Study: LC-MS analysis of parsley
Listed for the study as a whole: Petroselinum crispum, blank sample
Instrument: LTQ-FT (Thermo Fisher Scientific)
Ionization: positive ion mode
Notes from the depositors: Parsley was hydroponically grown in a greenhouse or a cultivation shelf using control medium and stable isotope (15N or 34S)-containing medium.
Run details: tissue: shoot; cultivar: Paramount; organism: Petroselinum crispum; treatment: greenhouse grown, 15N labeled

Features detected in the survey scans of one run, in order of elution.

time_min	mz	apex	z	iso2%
82.95	455.240	1.4e5	1	-
82.95	271.096	1.3e5	1	-
82.95	288.123	5.4e4	-	-
83.01	882.536	8.7e4	1	-
83.01	251.200	2.1e4	-	-
83.01	203.034	1.4e4	-	-
83.05	471.214	1.3e5	1	-
83.05	903.461	5.3e4	1	-
83.05	859.404	4.2e4	-	-
83.05	660.352	4.0e4	-	-
83.05	822.521	3.2e4	1	-
83.05	828.467	1.8e4	-	-
83.05	787.487	1.8e4	-	-
83.05	843.438	1.7e4	-	-
83.10	850.010	1.7e4	-	-
83.10	356.465	1.5e4	-	-
83.14	418.296	4.8e4	-	-
83.14	783.423	4.7e4	1	-
83.14	586.311	4.6e4	-	-
83.14	681.494	2.8e4	-	-
83.14	667.511	2.7e4	-	-
83.14	764.939	2.4e4	-	-
83.14	400.197	2.2e4	-	-
83.18	411.193	1.8e5	1	-
83.18	443.183	6.0e4	-	-
83.18	405.227	4.7e4	-	-
83.18	765.431	4.7e4	1	-
83.18	353.211	4.7e4	1	-
83.18	257.154	3.5e4	-	-
83.18	259.169	2.4e4	-	-
83.18	798.382	2.2e4	-	-
83.23	387.217	1.8e5	1	-
83.23	422.254	1.1e5	1	-
83.23	887.549	7.6e4	1	-
83.23	427.209	7.6e4	1	-
83.23	289.206	7.4e4	1	-
83.23	404.279	5.9e4	1	-
83.23	369.206	4.4e4	1	-
83.23	578.324	2.4e4	-	-
83.23	394.207	2.3e4	-	-
83.23	227.091	2.1e4	-	-
83.23	205.159	2.0e4	-	-
83.23	392.211	1.9e4	-	-
83.23	409.181	1.8e4	-	-
83.27	223.096	1.5e5	1	-
83.27	393.203	5.3e4	-	-
83.32	179.070	2.2e4	-	-
83.32	521.332	1.6e4	-	-
83.38	293.211	2.2e4	-	-
83.38	476.323	1.6e4	-	-
83.38	785.579	1.5e4	-	-
83.43	909.572	1.7e5	1	-
83.43	454.292	6.2e4	-	-
83.47	908.578	1.3e4	-	-
83.47	358.368	1.3e4	-	-
83.52	535.196	9.1e4	1	-
83.52	552.223	7.2e4	1	-
83.56	521.337	1.3e4	-	-
83.61	301.179	3.0e4	-	-
83.61	508.347	2.3e4	-	-
83.81	455.240	5.3e4	1	-
83.88	471.214	7.4e4	1	-
83.88	434.261	5.2e4	-	-
83.88	376.213	2.5e4	-	-
83.88	437.196	1.6e4	-	-
84.11	213.148	9.7e4	1	-
84.11	254.175	1.5e4	-	-
84.22	535.196	2.0e4	-	-
84.22	552.222	1.6e4	-	-
84.28	481.306	3.0e4	-	-
84.36	357.242	7.1e4	1	-
84.36	392.279	2.4e4	-	-
84.36	183.128	1.8e4	-	-
84.53	756.454	1.5e4	-	-
84.58	544.218	8.2e4	1	-
84.58	565.148	3.4e4	1	-
84.58	360.252	1.7e4	-	-
84.64	679.406	7.1e4	1	9
84.64	517.352	6.2e4	1	-
84.64	661.393	2.5e4	-	-
84.64	381.183	1.9e4	-	-
84.64	697.415	1.9e4	-	-
84.64	549.174	1.8e4	-	-
84.64	365.209	1.2e4	-	-
84.69	341.211	5.6e4	1	-
84.84	497.337	2.4e4	-	-
84.92	203.179	1.8e4	-	-
85.05	825.462	1.4e4	-	-
85.20	860.501	2.8e4	1	-
85.34	768.449	1.5e4	-	-
85.40	489.300	1.6e4	-	-
85.46	249.202	4.7e4	1	-
85.46	814.532	4.5e4	1	-
85.69	730.435	3.0e4	1	-
85.76	481.305	7.7e4	1	-
85.91	746.469	5.2e4	1	-
86.05	207.101	1.6e5	1	-
86.05	176.083	1.8e4	-	-
86.12	534.364	1.5e5	1	6
86.12	499.326	3.9e4	-	-
86.12	355.284	3.7e4	-	-
86.12	517.335	2.5e4	1	-
86.12	716.459	1.5e4	-	-
86.12	555.292	1.5e4	-	-
86.18	659.406	3.3e4	1	-
86.23	497.389	1.8e4	-	-
86.30	248.201	1.5e4	-	-
86.36	549.297	3.8e4	-	-
86.36	683.400	2.5e4	-	-
86.40	618.233	1.6e5	1	9
86.40	318.133	1.4e5	1	-
86.40	233.044	9.0e4	1	-
86.40	601.206	6.2e4	1	-
86.40	700.427	4.2e4	1	-
86.40	332.149	3.1e4	-	-
86.40	339.063	2.9e4	-	-
86.40	639.163	2.8e4	-	-
86.40	627.372	1.3e4	-	-
86.46	346.165	2.8e4	-	-
86.53	644.403	2.6e4	-	-
86.61	523.279	6.6e4	1	-
86.61	742.476	1.7e4	-	-
86.61	689.430	1.5e4	-	-
86.91	496.340	9.0e4	-	-
86.91	535.293	2.0e4	-	-
87.00	993.666	1.4e5	1	16
87.00	193.086	7.0e4	-	-
87.00	519.318	1.5e4	-	-
87.13	622.347	7.2e4	1	18
87.25	215.213	2.3e4	-	-
87.25	261.112	1.7e4	-	-
87.25	288.123	1.7e4	-	-
87.25	760.569	1.4e4	-	-
87.31	541.185	1.6e5	1	-
87.31	558.212	4.9e4	1	-
87.31	453.614	4.5e4	2	-
87.31	560.160	4.1e4	2	-
87.31	695.204	3.9e4	2	-
87.31	244.060	3.7e4	-	-
87.38	568.145	5.6e4	2	-
87.38	454.615	4.3e4	-	-
87.38	597.360	3.2e4	-	-
87.38	273.786	1.5e4	-	-
87.47	836.558	1.4e4	-	-
87.55	284.201	1.0e5	-	-
87.63	225.164	3.6e4	-	-
87.63	243.174	2.2e4	-	-
87.71	578.321	1.6e5	1	16
87.81	523.352	1.1e5	1	-
87.81	547.316	5.6e4	1	-
87.81	581.320	3.3e4	-	-
87.81	549.331	3.2e4	-	-
87.81	383.184	2.4e4	-	-
87.81	550.337	2.0e4	-	-
87.81	916.531	1.3e4	-	-
88.14	712.427	2.6e4	1	-
88.30	356.234	1.3e4	-	-
88.36	357.242	1.8e5	1	-
88.36	355.227	1.6e4	-	-
88.40	436.233	7.4e4	1	-
88.40	419.206	4.6e4	1	-
88.40	401.196	3.5e4	1	-
88.40	517.268	2.6e4	1	-
88.40	457.162	1.4e4	-	-
88.62	523.233	4.4e4	1	-
88.62	507.323	1.5e4	-	-
88.66	592.337	2.5e4	1	-
88.66	740.462	1.6e4	1	-
88.72	391.284	3.3e4	-	-
88.72	705.420	1.2e4	-	-
88.90	469.306	1.5e4	-	-
89.01	506.383	1.2e4	-	-
89.07	490.268	1.9e5	1	16
89.11	473.242	2.5e4	1	-
89.15	716.458	2.8e4	1	-
89.21	663.366	1.3e4	-	-
89.27	658.415	8.7e4	1	8
89.27	294.170	4.9e4	-	-
89.27	623.380	3.2e4	1	-
89.27	570.306	1.8e4	-	-
89.27	605.370	1.5e4	-	-
89.27	679.345	1.4e4	-	-
89.34	548.311	5.3e4	1	-
89.40	759.560	2.3e4	-	-
89.40	752.461	1.9e4	-	-
89.54	263.214	5.4e4	1	-
89.54	461.291	3.4e4	1	-
89.54	534.342	1.8e4	1	-
89.54	719.466	1.3e4	-	-
89.54	892.545	1.3e4	-	-
89.60	758.471	3.5e4	-	-
89.60	478.317	2.3e4	-	-
89.70	523.352	1.6e5	1	5
89.70	670.416	1.8e4	-	-
89.83	470.254	1.7e4	1	-
89.83	687.496	1.3e4	-	-
89.88	446.242	1.3e5	1	10
89.88	429.215	2.2e4	-	-
89.88	848.518	1.5e4	1	-
90.09	504.284	6.3e4	1	-
90.13	550.338	1.7e4	1	-
90.24	485.287	1.9e4	-	-
90.24	804.495	1.4e4	-	-
90.29	510.363	4.8e4	1	-
90.29	478.317	3.6e4	1	-
90.29	659.407	1.6e4	-	-
90.29	331.284	1.3e4	-	-
90.33	461.291	1.9e4	-	-
90.33	534.300	1.7e4	-	-
90.33	425.269	1.6e4	-	-
90.43	383.186	1.7e4	-	-
90.49	601.301	1.5e4	-	-
90.77	380.279	2.8e4	-	-
90.77	436.306	2.0e4	-	-
90.77	217.159	1.9e4	-	-
90.81	235.169	1.6e5	1	-
90.81	373.178	1.0e5	1	8
90.81	357.204	8.2e4	1	-
90.81	686.465	2.8e4	-	-
90.81	366.264	2.7e4	1	-
90.86	707.391	1.8e4	1	-
90.86	398.230	1.8e4	-	-
90.86	207.174	1.3e4	-	-
90.86	419.290	1.3e4	-	-
90.91	827.435	1.3e4	-	-
90.95	691.411	4.8e4	-	-
90.95	460.257	3.9e4	1	-
90.95	279.159	2.1e4	-	-
90.95	813.456	2.1e4	-	-
91.00	193.086	2.0e4	-	-
91.06	635.405	3.7e4	1	-
91.06	529.353	3.2e4	1	-
91.06	747.371	3.1e4	-	-
91.06	547.360	1.5e4	-	-
91.14	716.459	1.5e4	-	-
91.19	731.395	2.1e4	-	-
91.24	315.232	2.0e4	1	-
91.29	810.498	1.4e4	-	-
91.40	652.163	1.3e4	-	-
91.44	742.473	4.0e4	1	23
91.48	618.328	1.3e4	-	-
91.51	601.303	1.8e4	1	-
91.62	618.428	1.5e5	1	10
91.62	601.425	7.8e4	1	-
91.62	583.416	4.7e4	1	-
91.62	327.231	1.6e4	-	-
91.66	534.342	2.6e4	-	-
91.66	1082.538	1.9e4	3	-
91.71	354.319	1.4e4	-	-
91.71	906.546	1.3e4	-	-
91.81	853.494	8.6e4	1	15
91.86	673.432	2.6e4	1	-
91.91	691.443	4.5e4	1	-
91.91	893.487	4.0e4	1	-
91.97	909.461	3.8e4	1	20
91.97	658.416	2.5e4	1	-
91.97	529.390	2.2e4	1	-
91.97	537.323	1.4e4	-	-
92.02	742.474	3.4e4	1	-
92.07	205.195	2.3e4	-	-
92.14	387.217	1.7e4	-	-
92.19	264.232	2.8e4	1	-
92.24	470.254	3.5e4	1	-
92.24	453.228	1.6e4	-	-
92.24	591.380	1.2e4	-	-
92.34	203.179	1.7e4	-	-
92.41	684.432	1.1e5	1	10
92.41	705.360	2.3e4	-	-
92.45	689.386	2.4e4	1	-
92.45	649.396	2.2e4	1	-
92.45	487.341	1.6e4	-	-
92.50	589.364	1.3e4	-	-
92.61	900.532	3.0e4	1	-
92.81	522.250	2.6e4	1	-
92.90	698.448	2.7e4	1	-
93.05	205.195	2.0e4	-	-
93.11	774.507	1.3e4	-	-
93.24	193.086	4.4e4	-	-
93.24	283.206	1.6e4	-	-
93.32	315.232	2.3e4	-	-
93.40	751.386	7.0e4	1	14
93.45	207.174	2.0e4	-	-
93.45	836.559	1.7e4	1	-
93.64	829.538	3.2e4	1	-
93.78	838.491	1.8e4	1	-
93.81	398.196	9.5e4	1	-
93.81	412.212	1.4e4	-	-
93.81	419.126	1.2e4	-	-
93.85	660.432	1.4e4	-	-
93.99	618.427	9.8e4	1	11
93.99	583.415	3.5e4	1	-
93.99	601.425	3.1e4	1	-
93.99	599.409	1.5e4	1	-
94.04	730.475	5.7e4	1	-
94.04	695.438	2.3e4	1	-
94.10	635.431	6.8e4	1	10
94.10	751.399	1.3e4	-	-
94.15	617.421	5.2e4	-	-
94.15	596.322	3.9e4	-	-
94.15	601.278	2.0e4	1	-
94.20	579.295	3.3e4	1	-
94.20	617.251	1.9e4	1	-
94.23	617.253	1.9e4	1	-
94.27	597.326	1.5e4	-	-
94.38	264.232	3.8e4	1	-
94.44	279.159	1.1e5	1	-
94.44	468.238	7.4e4	1	-
94.44	704.522	1.7e4	-	-
94.44	424.140	1.5e4	-	-
94.44	489.169	1.3e4	-	-
94.51	351.159	6.8e4	1	-
94.58	193.086	1.4e4	-	-
94.58	503.314	1.3e4	-	-
94.65	421.201	1.1e5	1	-
94.82	343.190	5.1e4	1	-
94.87	796.523	2.5e4	1	-
94.91	518.347	2.8e4	-	-
94.96	785.578	1.5e4	-	-
94.96	277.229	1.4e4	-	-
94.96	659.406	1.2e4	-	-
95.03	704.497	1.4e4	-	-
95.09	716.459	5.8e4	1	-
95.09	494.182	4.9e4	1	-
95.09	477.154	2.4e4	-	-
95.09	515.110	1.4e4	-	-
95.16	351.159	5.7e4	-	-
95.16	392.185	2.4e4	-	-
95.16	957.680	1.5e4	1	-
95.16	592.336	1.4e4	-	-
95.16	550.340	1.3e4	-	-
95.24	501.358	2.0e5	1	7
95.24	703.403	1.8e5	1	7
95.24	1378.866	4.9e4	1	-
95.24	217.049	1.9e4	-	-
95.24	627.387	1.2e4	-	-
95.30	681.423	3.9e4	1	-
95.30	519.370	2.9e4	1	-
95.30	728.459	1.9e4	-	-
95.53	483.321	3.0e4	1	-
95.58	264.232	2.1e4	-	-
95.58	636.436	1.6e4	-	-
95.58	511.353	1.4e4	-	-
95.63	599.409	1.5e4	-	-
95.72	1076.876	1.9e4	3	-
95.77	715.403	4.6e4	-	-
95.82	693.421	1.8e5	1	11
95.82	731.378	8.2e4	1	16
95.82	531.369	5.8e4	1	-
95.82	675.411	4.7e4	1	-
95.82	513.359	2.0e4	-	-
95.82	716.397	1.5e4	-	-
95.87	409.178	1.2e5	1	-
95.87	763.418	7.6e4	1	16
95.87	402.264	5.4e4	1	-
95.87	548.312	1.6e4	-	-
95.92	353.211	1.5e5	1	-
95.92	601.425	3.8e4	1	-
95.92	416.280	2.9e4	1	-
95.92	383.258	2.0e4	-	-
95.92	388.249	1.3e4	-	-
95.95	287.091	6.0e4	-	-
95.95	583.415	3.4e4	1	-
95.95	565.406	1.3e4	-	-
96.00	618.427	9.2e4	1	9
96.00	651.294	1.3e4	1	-
96.03	862.382	1.8e4	-	-
96.03	744.491	1.3e4	-	-
96.10	205.195	2.2e4	-	-
96.19	786.507	1.9e4	1	-
96.34	719.394	1.6e4	-	-
96.41	398.217	1.8e4	-	-
96.44	382.223	3.4e4	1	-
96.44	686.449	2.3e4	-	-
96.44	414.212	2.3e4	-	-
96.48	384.239	1.4e4	-	-
96.52	635.399	1.6e4	-	-
96.56	890.549	3.4e4	1	-
96.68	478.318	2.0e4	1	-
96.75	719.378	3.0e4	1	-
96.75	703.403	2.0e4	1	-
96.75	574.301	1.3e4	-	-
96.81	796.523	3.3e4	-	-
96.81	700.454	2.4e4	1	-
96.81	645.400	1.4e4	-	-
96.81	278.248	1.2e4	-	-
96.86	870.507	2.0e4	-	-
96.86	663.405	1.6e4	1	-
96.91	326.212	3.6e4	1	-
96.96	700.235	1.6e4	-	-
97.06	865.529	2.2e4	-	-
97.06	847.503	1.4e4	-	-
97.12	822.537	1.6e4	-	-
97.19	754.475	7.2e4	1	14
97.19	826.484	5.6e4	1	28
97.19	775.404	1.4e4	-	-
97.25	818.545	2.9e4	1	-
97.30	373.238	1.8e4	-	-
97.34	710.448	3.3e4	1	-
97.34	437.233	1.5e4	-	-
97.51	566.313	1.6e4	-	-
